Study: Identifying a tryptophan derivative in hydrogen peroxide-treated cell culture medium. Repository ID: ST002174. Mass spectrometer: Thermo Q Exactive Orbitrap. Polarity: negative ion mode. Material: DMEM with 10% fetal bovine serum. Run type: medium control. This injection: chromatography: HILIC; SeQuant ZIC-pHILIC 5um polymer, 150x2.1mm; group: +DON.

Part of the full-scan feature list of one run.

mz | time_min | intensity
185.1540 | 2.01 | 2.5e4
107.9330 | 2.01 | 2.2e4
91.0389 | 2.03 | 4.4e4
154.9464 | 2.03 | 3.0e4
160.9485 | 2.03 | 2.5e4
135.9699 | 2.03 | 2.1e4
192.0964 | 2.03 | 1.9e4
294.9038 | 2.08 | 2.2e4
188.0652 | 2.10 | 3.3e4
134.9721 | 2.14 | 2.4e4
94.9962 | 2.19 | 2.9e4
236.0939 | 2.19 | 2.2e4
239.1399 | 2.19 | 2.1e4
267.1113 | 2.19 | 2.1e4
113.0597 | 2.19 | 1.9e4
101.9798 | 2.19 | 1.8e4
235.1701 | 2.19 | 1.7e4
105.0321 | 2.21 | 2.8e4
161.0348 | 2.21 | 2.1e4
358.8809 | 2.21 | 2.0e4
144.0193 | 2.23 | 2.8e4
122.0430 | 2.23 | 2.2e4
145.0827 | 2.23 | 2.1e4
168.0493 | 2.25 | 4.2e4
156.9422 | 2.25 | 4.0e4
219.0996 | 2.25 | 2.2e4
131.0433 | 2.27 | 8.7e4
131.0604 | 2.27 | 5.3e4
121.0520 | 2.27 | 5.1e4
156.0306 | 2.27 | 4.4e4
203.1044 | 2.27 | 4.2e4
273.1107 | 2.27 | 3.7e4
248.1152 | 2.27 | 3.4e4
283.1314 | 2.27 | 3.3e4
161.0540 | 2.27 | 2.9e4
91.0132 | 2.27 | 2.9e4
158.0588 | 2.27 | 2.7e4
132.0323 | 2.27 | 2.7e4
204.0521 | 2.27 | 2.7e4
229.1204 | 2.27 | 2.6e4
102.0087 | 2.27 | 2.5e4
105.9607 | 2.27 | 2.4e4
165.0660 | 2.27 | 2.3e4
134.0478 | 2.27 | 2.2e4
122.9665 | 2.30 | 9.2e4
83.0373 | 2.32 | 2.5e4
74.9927 | 2.36 | 4.3e4
149.0475 | 2.36 | 3.1e4
154.0864 | 2.36 | 2.5e4
141.0295 | 2.36 | 2.5e4
268.1317 | 2.36 | 2.5e4
180.9574 | 2.36 | 2.3e4
184.0702 | 2.36 | 2.3e4
235.1700 | 2.36 | 1.9e4
135.9699 | 2.38 | 2.2e4
135.0441 | 2.41 | 1.8e4
170.9961 | 2.43 | 2.9e4
155.0704 | 2.43 | 2.7e4
235.9533 | 2.43 | 2.3e4
139.9746 | 2.43 | 2.2e4
192.0966 | 2.43 | 2.2e4
150.0775 | 2.43 | 1.9e4
819.5227 | 2.52 | 5.9e4
773.5373 | 2.52 | 5.6e4
747.5207 | 2.52 | 3.8e4
233.1544 | 2.52 | 2.2e4
788.5479 | 2.54 | 1.5e5
393.7689 | 2.54 | 5.3e4
465.3046 | 2.54 | 4.8e4
107.0154 | 2.57 | 1.3e5
106.0995 | 2.57 | 6.9e4
121.0271 | 2.57 | 6.2e4
85.9985 | 2.57 | 4.1e4
123.0566 | 2.59 | 3.8e4
291.1115 | 2.59 | 2.5e4
252.1002 | 2.65 | 1.6e5
332.1741 | 2.65 | 7.6e4
353.2121 | 2.65 | 7.0e4
190.0808 | 2.65 | 6.1e4
381.2472 | 2.65 | 5.5e4
135.0383 | 2.65 | 5.4e4
108.0466 | 2.65 | 5.2e4
750.5468 | 2.65 | 5.0e4
846.5890 | 2.65 | 4.2e4
195.0670 | 2.65 | 4.0e4
883.5373 | 2.65 | 3.9e4
280.0952 | 2.65 | 3.0e4
401.2007 | 2.68 | 1.6e5
325.0796 | 2.68 | 1.6e5
722.5155 | 2.68 | 1.4e5
547.2843 | 2.68 | 1.4e5
353.2158 | 2.68 | 1.3e5
311.2957 | 2.68 | 1.3e5
80.0243 | 2.68 | 1.2e5
748.5307 | 2.68 | 1.2e5
313.0787 | 2.68 | 1.2e5
367.2312 | 2.68 | 1.1e5
141.0659 | 2.68 | 9.6e4
283.1786 | 2.68 | 8.9e4
870.5892 | 2.68 | 8.0e4
821.5781 | 2.68 | 7.4e4
868.5735 | 2.68 | 5.8e4
150.0492 | 2.68 | 4.7e4
628.5174 | 2.68 | 4.3e4
147.0747 | 2.68 | 4.0e4
700.5306 | 2.68 | 3.7e4
255.1579 | 2.71 | 1.9e5
311.0686 | 2.71 | 1.7e5
301.2538 | 2.71 | 1.3e5
309.1744 | 2.71 | 8.6e4
79.5157 | 2.71 | 8.5e4
842.5578 | 2.71 | 8.3e4
223.0280 | 2.71 | 7.5e4
297.0592 | 2.71 | 7.0e4
125.8991 | 2.71 | 4.9e4
74.1816 | 2.71 | 4.3e4
191.0761 | 2.71 | 4.0e4
230.0680 | 2.71 | 3.9e4
183.0107 | 2.74 | 1.5e5
325.2907 | 2.74 | 1.5e5
325.0760 | 2.74 | 1.3e5
309.2800 | 2.74 | 1.1e5
388.1558 | 2.74 | 9.3e4
70.2818 | 2.74 | 9.2e4
359.1539 | 2.74 | 8.1e4
279.1636 | 2.74 | 6.2e4
353.2004 | 2.74 | 5.6e4
185.0699 | 2.74 | 4.1e4
905.0694 | 2.74 | 3.7e4
311.2686 | 2.78 | 1.7e5
301.2173 | 2.78 | 1.6e5
329.2486 | 2.78 | 1.3e5
283.3504 | 2.78 | 9.8e4
240.1001 | 2.78 | 8.2e4
269.1218 | 2.78 | 5.9e4
105.9805 | 2.78 | 5.7e4
319.1917 | 2.78 | 5.2e4
67.1755 | 2.78 | 4.9e4
68.7500 | 2.78 | 3.5e4
186.9994 | 2.78 | 3.1e4
143.0354 | 2.81 | 1.6e5
230.1044 | 2.81 | 1.6e5
107.0553 | 2.81 | 1.4e5
226.0843 | 2.81 | 1.1e5
149.0823 | 2.81 | 9.2e4
187.0982 | 2.81 | 9.1e4
267.2331 | 2.81 | 8.9e4
121.0589 | 2.81 | 8.8e4
137.0710 | 2.81 | 8.4e4
123.0301 | 2.81 | 7.7e4
92.0131 | 2.81 | 5.8e4
219.0883 | 2.81 | 5.4e4
153.0772 | 2.81 | 4.7e4
141.0197 | 2.81 | 4.6e4
120.0570 | 2.81 | 4.6e4
162.0300 | 2.81 | 4.5e4
461.7723 | 2.81 | 4.3e4
72.0080 | 2.81 | 4.0e4
71.0127 | 2.81 | 3.9e4
123.5374 | 2.81 | 3.5e4
255.1607 | 2.84 | 1.6e5
820.5743 | 2.84 | 1.5e5
281.1217 | 2.84 | 1.5e5
269.2123 | 2.84 | 1.4e5
305.2488 | 2.84 | 1.3e5
255.0879 | 2.84 | 1.2e5
293.2123 | 2.84 | 1.1e5
249.1528 | 2.84 | 9.2e4
269.1157 | 2.84 | 8.5e4
280.2648 | 2.84 | 7.9e4
311.0720 | 2.84 | 7.5e4
792.5420 | 2.84 | 7.3e4
174.0413 | 2.84 | 7.3e4
267.0999 | 2.84 | 6.5e4
313.2386 | 2.84 | 6.5e4
251.2017 | 2.84 | 6.2e4
278.1160 | 2.84 | 6.0e4
241.1205 | 2.84 | 5.4e4
188.0823 | 2.84 | 5.4e4
185.0574 | 2.84 | 4.9e4
246.0995 | 2.84 | 4.1e4
176.0458 | 2.84 | 4.1e4
249.0892 | 2.84 | 3.9e4
258.1109 | 2.84 | 3.9e4
119.0479 | 2.84 | 3.6e4
217.0726 | 2.84 | 3.6e4
277.1446 | 2.87 | 1.9e5
249.0779 | 2.87 | 1.3e5
213.1856 | 2.87 | 1.2e5
385.1788 | 2.87 | 1.0e5
225.1857 | 2.87 | 1.0e5
249.1496 | 2.87 | 9.7e4
220.1464 | 2.87 | 9.6e4
270.2439 | 2.87 | 9.2e4
269.1397 | 2.87 | 8.7e4
239.1286 | 2.87 | 8.6e4
295.1550 | 2.87 | 8.4e4
599.3224 | 2.87 | 8.1e4
307.1553 | 2.87 | 7.3e4
355.1683 | 2.87 | 7.3e4
763.5633 | 2.87 | 6.1e4
209.1542 | 2.87 | 6.1e4
207.1385 | 2.87 | 5.5e4
256.1918 | 2.87 | 5.4e4
234.0641 | 2.90 | 7.7e4
135.0441 | 2.90 | 6.5e4
241.1442 | 2.90 | 5.1e4
148.0870 | 2.90 | 4.5e4
203.0680 | 2.90 | 3.4e4
107.0556 | 2.93 | 1.0e5
201.0969 | 2.93 | 2.9e4
185.1540 | 2.96 | 1.3e5
215.9701 | 2.96 | 1.2e5
286.0909 | 2.96 | 8.7e4
217.9670 | 2.96 | 3.9e4
186.0414 | 2.96 | 3.7e4
121.0284 | 2.99 | 8.2e4
173.0573 | 2.99 | 3.9e4
109.0603 | 2.99 | 3.6e4
213.1491 | 2.99 | 3.5e4
125.0539 | 2.99 | 3.5e4
195.0669 | 2.99 | 3.4e4
192.0772 | 2.99 | 3.3e4
108.0443 | 2.99 | 3.2e4
129.0448 | 2.99 | 3.1e4
107.0148 | 3.01 | 1.3e5
253.1444 | 3.01 | 6.5e4
169.1226 | 3.01 | 5.2e4
365.1396 | 3.01 | 4.0e4
203.1044 | 3.01 | 3.4e4
109.0190 | 3.01 | 3.3e4
96.0318 | 3.01 | 3.0e4
187.1332 | 3.03 | 4.3e4
329.1907 | 3.06 | 6.6e4
333.1977 | 3.06 | 6.3e4
196.0245 | 3.06 | 4.4e4
98.9657 | 3.06 | 2.3e4
134.8650 | 3.06 | 1.9e4
298.1451 | 3.08 | 1.7e5
227.0711 | 3.08 | 1.7e5
223.1812 | 3.08 | 1.4e5
582.3431 | 3.08 | 1.3e5
227.1220 | 3.08 | 1.3e5
173.1175 | 3.08 | 6.6e4
155.1068 | 3.08 | 6.0e4
411.1605 | 3.08 | 5.4e4
199.1333 | 3.08 | 4.4e4
311.1862 | 3.08 | 4.3e4
480.3103 | 3.08 | 4.1e4
436.2838 | 3.08 | 4.0e4
500.2796 | 3.08 | 3.9e4
478.2945 | 3.08 | 3.8e4
464.3154 | 3.08 | 3.6e4
329.2335 | 3.08 | 3.5e4
437.2674 | 3.08 | 3.1e4
287.2229 | 3.08 | 2.7e4
122.0362 | 3.08 | 2.6e4
185.1111 | 3.10 | 3.7e4
166.0396 | 3.10 | 3.6e4
201.1126 | 3.10 | 3.5e4
435.2524 | 3.10 | 2.5e4
177.0913 | 3.10 | 2.4e4
85.0396 | 3.10 | 2.3e4
221.0816 | 3.12 | 1.4e5
99.0440 | 3.12 | 2.2e4
162.0412 | 3.15 | 3.6e4
173.0244 | 3.15 | 3.1e4
542.3469 | 3.15 | 2.3e4
409.2363 | 3.17 | 5.3e4
211.0760 | 3.17 | 5.2e4
105.0585 | 3.17 | 4.6e4
169.0861 | 3.17 | 3.0e4
227.1284 | 3.17 | 2.9e4
353.2338 | 3.17 | 2.6e4
138.0186 | 3.17 | 2.4e4
211.1447 | 3.19 | 1.7e5
245.9356 | 3.19 | 1.5e5
165.9782 | 3.19 | 7.5e4
141.0911 | 3.19 | 3.9e4
294.1111 | 3.19 | 3.5e4
195.0149 | 3.19 | 3.2e4
296.1266 | 3.19 | 2.9e4
232.1200 | 3.19 | 2.6e4
146.0480 | 3.19 | 2.6e4
208.0622 | 3.19 | 2.3e4
188.0651 | 3.19 | 2.0e4
198.0701 | 3.22 | 6.6e4
166.0976 | 3.22 | 2.7e4
226.9942 | 3.22 | 2.3e4
185.1176 | 3.24 | 4.4e4
119.0433 | 3.24 | 4.4e4
170.0715 | 3.24 | 3.8e4
226.1809 | 3.24 | 3.8e4
284.1265 | 3.24 | 3.1e4
448.3076 | 3.24 | 2.9e4
163.0809 | 3.24 | 2.9e4
154.9414 | 3.24 | 2.9e4
112.0586 | 3.24 | 2.9e4
265.1206 | 3.24 | 2.8e4
153.0408 | 3.24 | 2.5e4
179.0343 | 3.24 | 2.2e4
118.0412 | 3.24 | 2.1e4
204.9342 | 3.24 | 2.0e4
150.0493 | 3.26 | 3.0e4
162.0857 | 3.26 | 2.2e4
237.1130 | 3.28 | 3.8e4
105.9806 | 3.28 | 3.7e4
259.0948 | 3.28 | 3.5e4
181.0513 | 3.28 | 3.2e4
141.0197 | 3.28 | 2.5e4
271.1312 | 3.28 | 2.4e4
149.0347 | 3.28 | 2.4e4
185.0655 | 3.28 | 2.3e4
213.0970 | 3.28 | 2.1e4
159.1017 | 3.30 | 6.0e4
91.0389 | 3.30 | 4.5e4
341.2813 | 3.30 | 4.4e4
245.1392 | 3.30 | 3.7e4
225.0072 | 3.30 | 2.8e4
199.1275 | 3.33 | 5.4e4
165.0181 | 3.33 | 4.4e4
213.1127 | 3.33 | 3.4e4
139.0696 | 3.33 | 3.4e4
94.9627 | 3.33 | 3.3e4
132.0301 | 3.33 | 3.1e4
97.0648 | 3.33 | 3.1e4
108.0466 | 3.33 | 3.0e4
203.1044 | 3.33 | 3.0e4
235.0735 | 3.33 | 2.7e4
244.0950 | 3.33 | 2.5e4
205.0837 | 3.33 | 2.1e4
107.0148 | 3.35 | 1.0e5
199.0246 | 3.35 | 7.7e4
243.1711 | 3.35 | 3.7e4
85.9985 | 3.35 | 2.8e4
279.1113 | 3.35 | 2.6e4
239.1398 | 3.35 | 2.3e4
151.0391 | 3.35 | 1.9e4
301.1211 | 3.38 | 1.3e5
171.1018 | 3.38 | 1.3e5
145.0860 | 3.38 | 1.2e5
279.0333 | 3.38 | 7.8e4
228.1602 | 3.38 | 6.8e4
182.0927 | 3.38 | 6.1e4
241.9960 | 3.38 | 5.0e4
127.0753 | 3.38 | 4.5e4
78.9580 | 3.38 | 3.4e4
237.1241 | 3.40 | 9.9e4
185.0270 | 3.40 | 6.0e4
154.0864 | 3.40 | 4.7e4
183.1019 | 3.40 | 4.7e4
196.0245 | 3.40 | 3.9e4
231.1234 | 3.40 | 3.0e4
237.1340 | 3.43 | 1.2e5
157.0861 | 3.43 | 1.0e5
199.0968 | 3.43 | 5.6e4
262.5790 | 3.43 | 4.9e4
214.1443 | 3.43 | 4.8e4
149.0598 | 3.43 | 4.1e4
311.1866 | 3.43 | 4.1e4
189.1124 | 3.43 | 4.1e4
169.0861 | 3.43 | 3.8e4
140.0707 | 3.43 | 2.4e4
155.0704 | 3.46 | 8.1e4
261.1342 | 3.46 | 3.5e4
170.0814 | 3.46 | 1.9e4
68.9839 | 3.48 | 6.3e4
357.0622 | 3.48 | 3.5e4
141.9227 | 3.48 | 3.2e4
94.9919 | 3.50 | 5.6e4
91.0388 | 3.50 | 4.4e4
101.0346 | 3.50 | 2.6e4
127.8962 | 3.50 | 2.2e4
69.0049 | 3.53 | 1.2e5
169.0974 | 3.53 | 1.1e5
188.9386 | 3.53 | 1.0e5
121.0283 | 3.53 | 8.1e4
199.0064 | 3.53 | 4.0e4
156.9422 | 3.55 | 6.5e4
353.5429 | 3.55 | 2.5e4
174.9540 | 3.55 | 2.2e4
226.9781 | 3.57 | 1.3e5
166.9565 | 3.57 | 8.8e4
112.6549 | 3.57 | 3.5e4
113.3149 | 3.57 | 2.8e4
226.2687 | 3.57 | 2.2e4
96.0318 | 3.57 | 1.9e4
162.9592 | 3.59 | 1.3e5
74.9926 | 3.59 | 6.1e4
116.9584 | 3.59 | 5.2e4
204.9127 | 3.59 | 4.0e4
193.1075 | 3.59 | 3.9e4
106.0479 | 3.59 | 3.6e4
140.9645 | 3.59 | 3.5e4
124.0004 | 3.59 | 3.3e4
222.9145 | 3.59 | 3.3e4
461.7688 | 3.59 | 2.8e4
178.0264 | 3.59 | 2.8e4
133.8870 | 3.59 | 2.5e4
186.9985 | 3.59 | 2.1e4
